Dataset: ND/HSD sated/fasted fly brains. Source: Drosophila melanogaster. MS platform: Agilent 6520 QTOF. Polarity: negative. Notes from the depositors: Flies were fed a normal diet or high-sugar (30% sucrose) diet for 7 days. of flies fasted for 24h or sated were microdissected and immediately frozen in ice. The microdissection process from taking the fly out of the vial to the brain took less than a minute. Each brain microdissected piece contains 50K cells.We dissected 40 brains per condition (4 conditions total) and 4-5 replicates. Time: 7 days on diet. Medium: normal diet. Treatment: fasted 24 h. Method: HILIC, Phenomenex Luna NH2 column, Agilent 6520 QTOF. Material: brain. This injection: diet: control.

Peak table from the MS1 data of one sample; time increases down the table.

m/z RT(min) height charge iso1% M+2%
261.056 5.54 8.4e2 - - -
201.038 5.54 6.8e2 - - -
261.060 5.56 1.5e3 - - -
435.083 5.56 1.1e3 1 35 -
215.035 5.56 1.1e3 - - -
807.993 5.58 7.2e2 - - -
251.203 5.59 9.3e2 - - -
150.935 5.59 8.0e2 - - -
239.126 5.59 7.8e2 - - -
325.184 5.61 2.4e3 - - -
173.957 5.61 2.1e3 - - -
267.227 5.61 1.3e3 - - -
335.904 5.61 8.7e2 - - -
234.923 5.61 7.7e2 - - -
152.936 5.63 6.7e2 - - -
310.898 5.63 6.6e2 - - -
138.940 5.64 9.1e2 - - -
215.030 5.66 1.2e3 - - -
288.910 5.66 7.8e2 - - -
129.091 5.66 7.4e2 - - -
269.244 5.68 2.0e3 - - -
270.881 5.68 1.6e3 - - -
155.947 5.68 1.3e3 - - -
267.193 5.68 1.0e3 - - -
803.472 5.68 6.9e2 - - -
1034.989 5.68 6.9e2 - - -
174.955 5.69 1.7e3 - - -
98.952 5.69 1.2e3 - - -
115.076 5.69 1.2e3 - - -
712.491 5.69 9.5e2 - - -
233.922 5.71 7.5e2 - - -
983.996 5.73 1.7e3 - - -
345.170 5.73 8.0e2 - - -
309.204 5.74 2.4e3 - - -
193.054 5.74 1.3e3 - - -
201.036 5.74 7.7e2 - - -
210.922 5.76 2.4e3 - - -
311.180 5.76 9.3e2 - - -
114.925 5.76 8.1e2 - - -
258.921 5.78 1.9e3 - - -
621.098 5.78 1.5e3 - - -
186.973 5.78 8.2e2 - - -
729.562 5.79 2.0e3 - - -
205.159 5.79 8.1e2 - - -
138.942 5.81 7.6e2 - - -
292.889 5.83 1.5e3 - - -
239.074 5.83 1.3e3 - - -
254.905 5.83 8.5e2 - - -
130.089 5.83 6.8e2 - - -
208.070 5.84 1.8e3 - - -
509.288 5.84 1.2e3 - - -
176.928 5.84 7.6e2 - - -
352.854 5.84 7.4e2 - - -
209.069 5.84 6.6e2 - - -
727.545 5.86 1.5e3 - - -
235.180 5.86 9.8e2 - - -
730.568 5.91 1.2e3 - - -
288.910 5.91 7.7e2 - - -
741.526 5.93 1.3e3 - - -
691.984 5.93 7.6e2 - - -
254.222 5.94 1.6e3 - - -
379.080 5.96 1.2e3 - - -
116.072 5.98 1.8e3 - - -
507.272 5.99 2.1e3 1 39 -
280.245 5.99 1.4e3 - - -
282.250 5.99 9.1e2 - - -
336.897 6.01 2.1e3 - - -
132.936 6.01 1.5e3 - - -
156.947 6.01 1.5e3 - - -
233.046 6.01 1.3e3 - - -
177.040 6.01 9.8e2 - - -
138.941 6.01 8.4e2 - - -
1030.004 6.03 7.1e2 - - -
239.076 6.06 1.1e3 - - -
150.935 6.06 7.8e2 - - -
449.142 6.06 7.1e2 - - -
174.955 6.08 1.8e3 - - -
744.551 6.08 1.4e3 - - -
483.272 6.08 9.0e2 - - -
94.982 6.08 7.9e2 - - -
688.542 6.08 7.8e2 - - -
288.907 6.08 7.5e2 - - -
116.962 6.09 2.3e3 - - -
286.911 6.09 1.8e3 - - -
253.019 6.09 7.9e2 - - -
234.922 6.09 7.2e2 - - -
505.254 6.09 6.6e2 - - -
121.029 6.11 9.6e2 - - -
285.047 6.11 9.1e2 - - -
135.970 6.11 8.0e2 - - -
293.184 6.11 6.9e2 - - -
204.912 6.11 6.6e2 - - -
269.228 6.11 6.6e2 - - -
194.938 6.13 2.1e3 - - -
215.034 6.13 1.6e3 - - -
192.902 6.13 1.2e3 - - -
209.066 6.13 7.2e2 - - -
112.985 6.13 7.1e2 - - -
176.045 6.14 2.0e3 - - -
712.491 6.14 7.2e2 - - -
717.528 6.16 9.2e2 - - -
217.026 6.19 8.4e2 - - -
508.274 6.19 6.7e2 - - -
201.036 6.21 9.6e2 - - -
983.997 6.23 2.3e3 - - -
691.973 6.23 1.8e3 - - -
261.059 6.23 1.5e3 - - -
1031.983 6.23 1.2e3 - - -
120.039 6.23 1.2e3 - - -
156.950 6.23 1.0e3 - - -
794.010 6.23 1.0e3 - - -
968.999 6.23 9.9e2 - - -
727.993 6.23 7.4e2 - - -
1062.016 6.23 6.5e2 - - -
282.084 6.24 1.7e3 - - -
253.018 6.29 7.2e2 - - -
239.076 6.33 8.7e2 - - -
280.260 6.33 7.1e2 - - -
297.149 6.34 7.4e2 - - -
150.938 6.34 6.7e2 - - -
481.258 6.36 8.9e2 - - -
115.073 6.36 8.0e2 - - -
323.194 6.41 9.2e2 - - -
247.045 6.43 2.0e3 - - -
176.929 6.43 7.5e2 - - -
200.173 6.49 2.2e3 - - -
261.055 6.49 7.4e2 - - -
388.815 6.49 6.7e2 - - -
210.922 6.51 2.0e3 - - -
138.019 6.51 7.6e2 - - -
717.520 6.51 6.6e2 1 41 -
193.054 6.53 1.2e3 - - -
114.056 6.54 2.3e3 - - -
233.043 6.54 9.6e2 - - -
176.982 6.56 1.3e3 - - -
156.947 6.56 1.2e3 - - -
285.046 6.56 9.1e2 - - -
1034.991 6.58 7.7e2 - - -
417.073 6.61 6.8e2 - - -
205.158 6.63 7.3e2 - - -
1015.984 6.64 1.7e3 1 34 -
286.914 6.64 1.3e3 - - -
958.973 6.64 1.2e3 - - -
261.059 6.64 1.1e3 - - -
1030.014 6.64 9.9e2 - - -
1042.041 6.64 9.7e2 - - -
969.005 6.64 8.3e2 - - -
727.995 6.64 7.2e2 - - -
186.973 6.64 7.1e2 - - -
285.099 6.66 1.8e3 - - -
121.028 6.66 8.2e2 - - -
807.988 6.66 8.1e2 - - -
1010.030 6.66 7.4e2 - - -
861.543 6.71 8.4e2 - - -
284.265 6.73 7.2e2 - - -
270.880 6.76 1.4e3 - - -
176.926 6.78 8.9e2 - - -
379.076 6.79 9.7e2 - - -
254.902 6.81 6.8e2 - - -
115.074 6.83 9.3e2 - - -
135.973 6.83 7.4e2 - - -
185.154 6.84 1.6e3 - - -
141.016 6.86 1.9e3 - - -
134.972 6.86 8.1e2 - - -
253.022 6.86 7.0e2 - - -
138.939 6.88 9.4e2 - - -
235.183 6.88 8.4e2 - - -
195.034 6.88 7.7e2 - - -
210.920 6.89 1.6e3 - - -
234.919 6.96 7.1e2 - - -
247.048 6.99 1.6e3 - - -
267.159 6.99 9.0e2 - - -
249.027 7.03 1.2e3 - - -
233.923 7.03 1.0e3 - - -
185.155 7.04 1.3e3 - - -
121.030 7.04 9.1e2 - - -
401.129 7.06 1.5e3 - - -
155.946 7.06 1.3e3 - - -
379.080 7.06 1.1e3 - - -
156.944 7.06 8.5e2 - - -
177.038 7.06 8.2e2 - - -
247.043 7.08 2.0e3 - - -
292.890 7.09 1.4e3 - - -
179.054 7.09 8.2e2 - - -
261.061 7.11 9.1e2 - - -
156.948 7.11 9.1e2 - - -
261.055 7.18 8.8e2 - - -
176.929 7.19 8.7e2 - - -
258.920 7.21 1.5e3 - - -
210.921 7.23 1.9e3 - - -
730.570 7.24 7.0e2 - - -
249.031 7.26 1.1e3 - - -
233.044 7.29 1.1e3 - - -
744.550 7.33 8.7e2 - - -
174.954 7.34 1.3e3 - - -
156.947 7.36 1.0e3 - - -
115.075 7.41 8.6e2 - - -
234.923 7.43 6.7e2 - - -
254.905 7.44 7.9e2 - - -
208.070 7.49 1.3e3 - - -
288.910 7.49 8.0e2 - - -
199.172 7.49 7.3e2 - - -
279.235 7.49 6.7e2 - - -
859.525 7.54 7.9e2 1 51 -
235.178 7.54 7.6e2 - - -
254.958 7.54 7.0e2 - - -
115.075 7.59 9.4e2 - - -
247.048 7.63 1.5e3 - - -
312.904 7.63 6.6e2 - - -
120.037 7.66 6.9e2 - - -
193.054 7.68 1.1e3 - - -
233.046 7.68 1.0e3 - - -
155.946 7.69 1.2e3 - - -
235.181 7.69 7.0e2 - - -
158.127 7.71 8.5e2 - - -
176.046 7.73 1.2e3 - - -
156.948 7.74 1.1e3 - - -
358.874 7.76 6.7e2 - - -
132.936 7.78 1.0e3 - - -
205.162 7.78 6.8e2 - - -
234.924 7.83 6.9e2 - - -
249.029 7.84 1.1e3 - - -
339.227 7.84 8.5e2 - - -
177.037 7.84 8.0e2 - - -
261.059 7.86 8.5e2 - - -
180.033 7.86 8.1e2 - - -
249.033 7.99 9.3e2 - - -
124.991 7.99 9.1e2 - - -
134.973 7.99 6.6e2 - - -
286.911 8.01 1.5e3 - - -
134.970 8.01 7.2e2 - - -
194.940 8.03 1.7e3 - - -
199.169 8.03 8.8e2 - - -
192.904 8.04 8.5e2 - - -
247.045 8.13 1.5e3 - - -
285.098 8.14 1.5e3 - - -
247.044 8.19 2.4e3 - - -
176.044 8.19 1.6e3 - - -
192.902 8.19 7.7e2 - - -
171.009 8.19 7.6e2 - - -
261.057 8.19 6.9e2 - - -
207.012 8.21 2.0e3 - - -
336.898 8.21 1.7e3 1 31 -
173.957 8.21 1.7e3 - - -
270.881 8.21 1.2e3 - - -
256.233 8.21 7.1e2 - - -
285.043 8.23 8.0e2 - - -
206.010 8.29 7.9e2 - - -
337.211 8.31 1.2e3 - - -
138.942 8.33 6.7e2 - - -
285.046 8.34 7.2e2 - - -
859.532 8.36 7.7e2 - - -
268.077 8.39 6.7e2 - - -
292.893 8.46 7.2e2 - - -
687.548 8.46 7.0e2 - - -
983.996 8.51 9.2e2 - - -
1031.980 8.51 6.6e2 - - -
110.975 8.53 9.8e2 - - -
303.049 8.53 7.3e2 - - -
208.934 8.59 2.5e3 - - -
292.888 8.59 8.7e2 - - -
134.972 8.59 7.8e2 - - -
138.942 8.59 7.2e2 - - -
285.043 8.59 6.9e2 - - -
235.182 8.61 7.5e2 - - -
254.905 8.61 7.1e2 - - -
194.939 8.63 1.6e3 - - -
156.950 8.63 9.4e2 - - -
288.905 8.63 7.0e2 - - -
281.251 8.63 7.0e2 - - -
316.115 8.64 7.9e2 - - -
135.031 8.66 9.5e2 - - -
599.318 8.69 2.6e3 1 34 -
176.930 8.69 8.8e2 - - -
270.884 8.69 8.2e2 - - -
585.338 8.74 1.3e3 - - -
1015.975 8.79 7.9e2 - - -
254.960 8.79 7.7e2 - - -
210.916 8.81 1.1e3 - - -
292.892 8.83 8.0e2 - - -
174.957 8.84 9.9e2 - - -
313.931 8.84 6.9e2 - - -
270.880 8.86 1.1e3 - - -
171.007 8.88 8.2e2 - - -
316.118 8.89 1.2e3 - - -
61.990 8.89 1.2e3 - - -
193.056 8.89 8.7e2 - - -
129.092 8.91 1.9e3 - - -
254.904 8.93 6.8e2 - - -
958.973 8.93 6.8e2 - - -
836.540 8.94 1.1e3 1 50 -
61.988 8.94 8.8e2 - - -
318.096 8.94 6.7e2 - - -
156.949 8.96 1.1e3 - - -
193.052 8.96 7.8e2 - - -
838.550 8.96 7.1e2 - - -
242.080 8.98 8.7e2 - - -
174.954 8.99 9.5e2 - - -
834.524 9.01 8.2e2 1 54 -
571.286 9.03 1.5e3 1 40 -
617.268 9.03 7.0e2 - - -
770.533 9.04 2.3e3 1 48 -
800.546 9.04 1.1e3 1 41 73
774.551 9.06 1.2e3 - - -
247.043 9.09 1.3e3 - - -
798.532 9.09 9.2e2 - - -
798.517 9.14 9.0e2 1 49 -
699.494 9.16 2.1e3 1 42 -
1042.045 9.16 9.1e2 - - -
691.974 9.16 8.2e2 - - -
848.500 9.16 6.8e2 - - -
174.955 9.18 9.7e2 - - -
774.528 9.19 1.7e3 1 44 -
285.100 9.19 1.5e3 - - -
176.983 9.19 1.4e3 - - -
956.974 9.19 1.4e3 - - -
227.201 9.19 1.3e3 - - -
844.476 9.19 1.2e3 1 46 -
182.012 9.19 1.1e3 - - -
193.053 9.19 9.8e2 - - -
846.486 9.19 8.4e2 1 80 -
210.915 9.19 8.2e2 - - -
392.768 9.19 7.1e2 - - -
697.480 9.21 1.9e3 1 63 -
281.248 9.21 1.3e3 - - -
235.181 9.21 1.2e3 - - -
316.118 9.21 9.3e2 - - -
256.234 9.21 8.0e2 - - -
279.234 9.26 9.6e2 - - -
695.464 9.28 1.9e3 1 58 -
842.458 9.28 9.2e2 1 51 -
174.057 9.29 7.0e2 - - -
415.226 9.31 6.8e2 - - -
199.172 9.33 9.0e2 - - -
155.944 9.33 7.9e2 - - -
693.449 9.34 2.5e3 1 60 -
997.010 9.34 7.9e2 - - -
279.231 9.36 9.3e2 - - -
768.480 9.38 9.1e2 1 60 -
256.238 9.38 6.9e2 - - -
771.503 9.39 9.3e2 - - -
691.433 9.41 1.5e3 1 48 -
838.441 9.41 1.2e3 - - -
840.439 9.43 9.3e2 1 51 -
794.442 9.47 9.9e2 1 52 93
776.449 9.49 1.3e3 1 60 -
792.434 9.49 6.7e2 - - -
824.481 9.51 8.5e2 1 55 42
731.471 9.54 1.3e3 - - -
115.076 9.54 1.2e3 - - -
258.918 9.56 7.8e2 - - -
728.452 9.57 1.8e3 - - -
288.909 9.57 8.7e2 - - -
292.893 9.57 7.5e2 - - -
254.959 9.57 6.6e2 - - -
208.934 9.59 2.1e3 - - -
210.925 9.59 1.7e3 - - -
132.936 9.59 1.2e3 - - -
249.031 9.59 1.1e3 - - -
728.546 9.59 8.0e2 - - -
258.922 9.59 7.8e2 - - -
177.038 9.59 7.2e2 - - -
247.041 9.61 2.3e3 - - -
270.880 9.61 9.9e2 - - -
824.473 9.61 9.0e2 - - -
729.459 9.64 8.6e2 - - -
233.926 9.69 1.0e3 - - -
728.557 9.79 9.7e2 - - -
249.035 9.79 9.0e2 - - -
173.959 9.81 1.1e3 - - -
192.904 9.81 7.8e2 - - -
742.535 9.82 9.8e2 - - -
233.045 9.84 1.1e3 - - -
208.072 9.84 8.6e2 - - -
234.921 9.84 8.0e2 - - -
254.959 9.84 6.9e2 - - -
270.883 9.86 7.5e2 - - -
156.949 9.87 9.3e2 - - -
176.928 9.87 6.7e2 - - -
210.922 9.91 1.4e3 - - -
983.994 9.94 9.2e2 - - -
174.955 9.97 8.1e2 - - -
319.953 9.97 8.0e2 - - -
336.902 9.99 7.0e2 - - -
375.947 10.01 1.3e3 - - -
181.966 10.01 1.3e3 - - -
392.942 10.01 6.8e2 - - -
241.977 10.02 1.6e3 - - -
785.521 10.02 1.3e3 - - -
376.962 10.02 7.6e2 - - -
1034.993 10.02 6.7e2 - - -
249.025 10.04 2.3e3 - - -
79.958 10.04 8.2e2 - - -
297.973 10.06 9.8e2 - - -
286.976 10.07 2.4e3 - - -
273.004 10.07 9.5e2 - - -
521.033 10.07 8.1e2 - - -
375.951 10.09 1.8e3 - - -
417.998 10.09 9.2e2 - - -
233.049 10.11 7.5e2 - - -
